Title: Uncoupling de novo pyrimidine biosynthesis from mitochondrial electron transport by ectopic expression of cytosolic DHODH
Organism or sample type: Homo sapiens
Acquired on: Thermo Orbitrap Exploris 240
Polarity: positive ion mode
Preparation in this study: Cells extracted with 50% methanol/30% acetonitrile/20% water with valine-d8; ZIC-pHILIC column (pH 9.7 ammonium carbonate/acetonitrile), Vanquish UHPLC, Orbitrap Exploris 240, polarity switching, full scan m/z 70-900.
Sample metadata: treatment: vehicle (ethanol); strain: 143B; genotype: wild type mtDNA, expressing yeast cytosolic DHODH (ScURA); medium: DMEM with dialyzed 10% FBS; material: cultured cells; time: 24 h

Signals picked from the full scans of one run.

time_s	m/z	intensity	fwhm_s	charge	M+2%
602	698.972	9.6e4	8	-	-
603	331.007	2.3e5	10	-	-
603	466.014	1.4e5	13	-	-
603	274.041	7.8e4	9	-	-
603	739.950	6.8e4	9	-	-
603	307.007	6.2e4	10	-	-
604	289.981	9.5e5	11	1	38
604	215.016	7.7e5	8	1	-
604	256.030	2.2e5	8	-	-
604	290.978	2.0e5	11	-	-
604	440.981	1.3e5	8	-	-
604	715.228	1.2e5	11	-	-
604	659.594	1.2e5	7	-	-
604	272.008	8.1e4	10	-	-
604	389.953	7.1e4	9	-	-
604	346.931	6.2e4	10	-	-
605	387.957	1.6e5	10	-	-
605	311.963	1.3e5	13	-	-
605	333.003	9.7e4	10	-	-
605	314.964	6.9e4	8	-	-
605	709.889	6.6e4	21	-	-
606	236.998	3.4e5	10	-	-
606	243.026	1.9e5	10	-	-
606	310.009	1.1e5	9	-	-
606	462.963	8.1e4	8	-	-
606	368.913	6.2e4	12	-	-
608	212.099	1.8e5	5	-	-
608	225.016	1.2e5	10	-	-
609	628.067	1.1e5	9	-	-
609	789.078	7.7e4	17	-	-
609	606.085	3.4e5	10	1	-
609	212.090	8.8e4	16	-	-
610	362.985	2.7e5	16	-	-
610	659.956	1.0e5	10	-	-
610	681.940	7.1e4	10	-	-
611	505.962	3.2e5	11	-	-
611	384.967	1.4e5	16	-	-
611	322.993	1.4e5	10	-	-
611	818.947	8.7e4	8	-	-
611	603.939	7.8e4	12	-	-
611	112.051	7.5e4	10	-	-
612	505.974	7.6e5	10	1	-
612	341.003	3.7e5	16	-	-
612	527.956	2.0e5	11	-	-
612	527.943	1.1e5	9	-	-
612	788.945	9.6e4	42	-	-
612	521.938	9.2e4	10	-	-
612	522.988	7.1e4	9	-	-
613	739.699	8.8e4	11	-	-
614	369.250	8.1e5	14	1	-
615	789.012	9.3e4	22	-	-
615	739.511	7.4e4	10	-	-
616	189.160	6.1e5	11	1	-
616	185.128	3.5e5	14	2	-
616	739.762	8.2e4	14	-	-
618	164.128	7.9e5	8	1	-
618	739.825	7.4e4	17	-	-
618	371.014	7.1e4	12	-	-
620	111.055	1.8e5	4	-	-
620	357.250	9.9e4	13	-	-
620	156.981	6.9e4	150	-	-
620	353.004	6.8e4	12	-	-
620	129.066	6.2e4	19	-	-
621	788.744	8.7e4	5	-	-
621	217.950	7.1e4	25	-	-
621	845.298	6.2e4	22	-	-
623	424.102	2.1e5	9	1	-
623	218.984	1.0e5	28	-	-
623	318.912	6.3e4	21	-	-
624	446.084	6.6e4	9	-	-
625	788.812	7.4e4	9	-	-
627	243.158	1.9e5	13	2	-
627	340.894	9.4e4	21	-	-
628	146.165	3.2e5	12	-	-
628	262.907	1.3e5	20	-	-
628	203.007	8.1e4	25	-	-
629	142.948	2.8e5	24	-	-
629	164.930	1.9e5	22	-	-
629	242.917	7.6e4	18	-	-
632	788.878	9.2e4	15	-	-
633	116.071	2.9e5	14	-	-
634	133.097	6.5e5	12	-	-
634	212.099	1.9e5	6	-	-
634	115.087	1.1e5	14	-	-
635	778.988	8.8e4	13	-	-
636	581.042	3.9e5	10	1	-
636	625.006	3.3e5	13	-	-
636	422.036	3.3e5	11	1	-
636	757.006	1.1e5	11	-	-
637	603.024	1.1e6	11	1	-
637	66.452	1.3e5	10	-	-
637	626.100	1.3e5	10	-	-
637	739.574	6.7e4	25	-	-
638	545.968	2.2e5	13	1	11
638	585.960	1.0e5	11	-	-
638	212.090	9.8e4	21	-	-
638	581.005	8.2e4	11	-	-
638	845.297	7.6e4	8	-	-
638	388.182	6.7e4	13	-	-
639	567.962	2.4e5	16	1	-
